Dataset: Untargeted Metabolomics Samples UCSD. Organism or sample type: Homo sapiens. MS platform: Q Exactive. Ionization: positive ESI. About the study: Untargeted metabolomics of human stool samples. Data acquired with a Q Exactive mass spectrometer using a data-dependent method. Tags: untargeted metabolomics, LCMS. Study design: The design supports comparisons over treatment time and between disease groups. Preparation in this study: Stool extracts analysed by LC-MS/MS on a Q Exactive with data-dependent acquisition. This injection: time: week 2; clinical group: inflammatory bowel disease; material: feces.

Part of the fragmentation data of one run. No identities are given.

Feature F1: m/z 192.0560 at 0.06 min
87.092  46, 107.960  58, 123.965  28, 149.014  124, 151.029  999, 152.032  44, 153.027  143, 167.024  100, 169.040  554, 170.043  24, 171.038  85, 177.020  30, 179.036  96, 192.056  26

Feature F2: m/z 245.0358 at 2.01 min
55.927  53, 85.028  184, 85.077  57, 86.096  81, 109.914  72, 221.931  72, 245.036  999

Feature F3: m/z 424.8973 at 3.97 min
55.969  42, 80.038  48, 85.028  63, 90.977  999, 98.012  41, 111.081  48, 209.133  45, 220.935  459, 288.922  335, 315.042  51, 323.880  47, 326.368  42

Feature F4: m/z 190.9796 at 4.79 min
59.050  82, 82.014  60, 86.993  37, 100.024  72, 105.963  777, 107.960  143, 110.009  307, 119.050  29, 123.965  31, 128.020  999, 133.065  41, 146.030  89, 149.953  356, 151.029  40, 151.036  47, 151.950  64, 166.982  37, 167.964  105

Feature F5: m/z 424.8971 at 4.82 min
57.034  33, 89.060  45, 90.977  999, 91.890  55, 152.010  38, 180.071  45, 195.123  44, 220.935  373, 288.921  194, 357.201  240

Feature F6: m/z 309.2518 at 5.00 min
63.918  14, 78.017  18, 90.977  158, 91.891  38, 94.086  19, 102.033  21, 106.950  23, 109.064  20, 196.207  49, 234.947  24, 239.212  21, 309.252  999

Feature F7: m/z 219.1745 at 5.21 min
57.070  29, 64.978  47, 67.973  31, 74.040  34, 77.094  30, 82.945  254, 87.044  32, 90.977  999, 91.891  92, 116.073  33, 117.079  33, 219.175  326

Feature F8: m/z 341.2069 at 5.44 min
72.920  32, 90.977  405, 91.892  72, 148.049  34, 165.070  45, 179.086  999, 180.089  53, 204.957  88, 205.065  209, 207.117  466, 208.121  56, 234.747  40, 246.733  33, 251.107  129, 272.945  35, 311.808  39, 323.197  76, 341.208  382

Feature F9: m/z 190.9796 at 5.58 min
59.050  45, 82.014  58, 86.993  30, 100.024  88, 105.963  685, 107.960  135, 110.009  320, 119.049  32, 128.020  999, 133.065  57, 146.030  85, 149.953  270, 151.029  122, 151.036  54, 151.950  66, 166.982  53, 167.964  94, 169.040  51

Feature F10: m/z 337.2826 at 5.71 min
57.070  65, 58.030  34, 80.948  118, 82.945  61, 89.060  130, 90.977  102, 113.004  38, 135.003  82, 138.915  37, 151.097  85, 249.765  44, 337.283  999

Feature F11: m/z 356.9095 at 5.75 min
50.914  21, 61.903  30, 64.894  27, 80.948  47, 90.977  999, 168.061  32, 220.935  495, 230.169  29, 288.922  227, 326.979  31

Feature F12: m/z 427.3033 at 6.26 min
57.006  17, 71.088  18, 89.060  20, 90.977  118, 105.038  20, 136.080  24, 153.171  20, 202.259  21, 312.811  21, 372.751  24, 427.303  999

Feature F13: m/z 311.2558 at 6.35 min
82.973  10, 90.977  100, 96.922  12, 106.951  9, 107.967  31, 119.042  10, 135.862  9, 158.964  21, 176.066  15, 184.889  75, 223.972  9, 242.847  19, 311.256  999

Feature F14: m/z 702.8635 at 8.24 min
90.977  476, 158.964  575, 226.952  999, 227.955  37, 294.939  35, 362.927  143

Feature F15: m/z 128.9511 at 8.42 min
77.001  21, 77.999  340, 84.081  22, 86.007  63, 87.004  999, 88.953  34, 96.009  48, 98.014  26, 111.968  44, 112.967  66, 113.964  558

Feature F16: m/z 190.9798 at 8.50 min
59.050  29, 82.014  75, 86.993  28, 100.024  78, 103.956  28, 105.963  714, 107.960  147, 110.009  281, 121.966  133, 123.965  109, 128.020  999, 146.030  56, 146.097  32, 148.977  47, 149.953  261, 151.035  50, 151.950  53, 167.964  94

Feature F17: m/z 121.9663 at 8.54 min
56.965  273, 61.008  54, 62.929  62, 70.013  509, 79.018  999, 88.023  250, 100.024  25, 103.956  23, 121.966  97

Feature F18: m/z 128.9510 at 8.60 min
77.001  24, 77.999  340, 84.081  21, 86.007  66, 87.004  999, 88.953  20, 96.009  39, 111.969  39, 113.964  559

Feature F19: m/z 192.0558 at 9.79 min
59.050  81, 87.044  50, 105.963  69, 107.960  209, 110.009  80, 123.965  175, 128.020  233, 149.014  145, 151.029  999, 151.950  99, 151.995  48, 153.028  123, 167.024  72, 169.040  578, 170.007  84, 170.973  61, 171.038  85, 179.036  130
